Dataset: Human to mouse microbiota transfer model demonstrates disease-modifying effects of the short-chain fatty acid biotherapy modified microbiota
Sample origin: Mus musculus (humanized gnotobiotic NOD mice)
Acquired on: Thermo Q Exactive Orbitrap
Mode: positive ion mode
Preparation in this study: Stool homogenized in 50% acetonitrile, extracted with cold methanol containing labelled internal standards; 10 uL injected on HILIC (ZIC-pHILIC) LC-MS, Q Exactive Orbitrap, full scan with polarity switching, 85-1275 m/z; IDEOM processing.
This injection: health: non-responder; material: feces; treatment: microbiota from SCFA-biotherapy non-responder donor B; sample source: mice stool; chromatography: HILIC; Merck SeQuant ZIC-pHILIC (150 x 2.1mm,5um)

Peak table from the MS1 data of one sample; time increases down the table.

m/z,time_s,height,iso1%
104.071,638,1.0e6,-
347.095,639,3.5e6,-
372.075,639,1.9e6,-
169.069,639,1.8e6,-
354.208,639,1.6e6,-
355.223,639,1.5e6,-
307.103,639,1.5e6,-
348.178,639,1.3e6,-
250.143,639,1.2e6,-
597.146,639,1.2e6,-
170.093,639,1.1e6,-
202.072,639,1.1e6,-
213.078,640,5.5e6,-
156.077,640,4.2e6,-
245.113,640,3.2e6,-
240.087,640,2.7e6,-
246.145,640,1.8e6,-
197.092,640,1.7e6,-
431.214,640,1.4e6,-
204.015,640,1.4e6,-
179.107,640,1.3e6,-
351.156,640,1.2e6,-
206.066,641,3.0e6,-
364.172,641,2.2e6,-
368.134,641,2.1e6,-
414.140,641,1.4e6,-
280.092,641,1.3e6,-
233.123,641,1.1e6,-
203.144,642,3.9e6,-
243.134,642,1.7e6,-
352.187,642,1.2e6,-
210.113,642,1.0e6,-
433.122,643,3.4e6,-
266.114,643,2.5e6,-
294.109,643,1.7e6,-
231.097,643,1.5e6,-
333.134,643,1.2e6,-
172.061,643,1.1e6,-
303.180,644,5.2e6,14
221.154,644,1.8e6,-
196.072,644,1.8e6,-
589.339,644,1.7e6,-
119.086,644,1.7e6,-
418.172,644,1.1e6,-
115.076,644,1.1e6,-
208.118,645,3.2e6,-
186.113,645,3.1e6,-
164.092,645,3.0e6,-
285.170,645,3.0e6,-
159.077,645,2.9e6,-
196.061,645,2.8e6,-
220.108,645,2.3e6,-
329.135,645,1.7e6,-
211.070,645,1.6e6,-
325.162,645,1.3e6,-
255.098,645,1.3e6,-
267.159,645,3.4e6,-
392.156,645,3.0e6,-
236.113,645,2.7e6,-
159.117,645,1.9e6,-
207.979,645,1.3e6,-
263.103,645,1.2e6,-
192.066,645,1.2e6,-
291.157,645,1.1e6,-
321.145,645,1.1e6,-
208.040,646,4.7e6,-
252.025,646,3.0e6,-
426.155,646,1.9e6,-
144.045,646,1.8e6,-
249.149,646,1.6e6,-
432.246,646,1.4e6,-
188.129,646,1.4e6,-
385.220,646,1.4e6,-
318.167,646,1.4e6,-
282.120,646,1.3e6,-
354.118,646,1.2e6,-
217.098,647,5.4e6,-
167.082,647,2.7e6,-
148.039,647,1.4e6,-
317.134,647,1.3e6,-
401.166,647,1.0e6,-
254.138,648,4.7e6,-
300.120,648,3.5e6,-
340.125,648,2.9e6,-
146.072,648,1.8e6,-
246.017,648,1.8e6,-
233.113,648,1.3e6,-
92.050,648,1.3e6,-
192.124,648,1.3e6,-
222.088,648,1.1e6,-
187.058,649,2.2e6,-
265.119,649,2.1e6,-
415.115,649,2.1e6,-
227.103,649,1.5e6,-
116.050,649,1.4e6,-
298.091,649,1.2e6,-
334.150,649,1.2e6,-
190.042,649,1.0e6,-
126.066,649,1.0e6,-
261.097,650,3.8e6,-
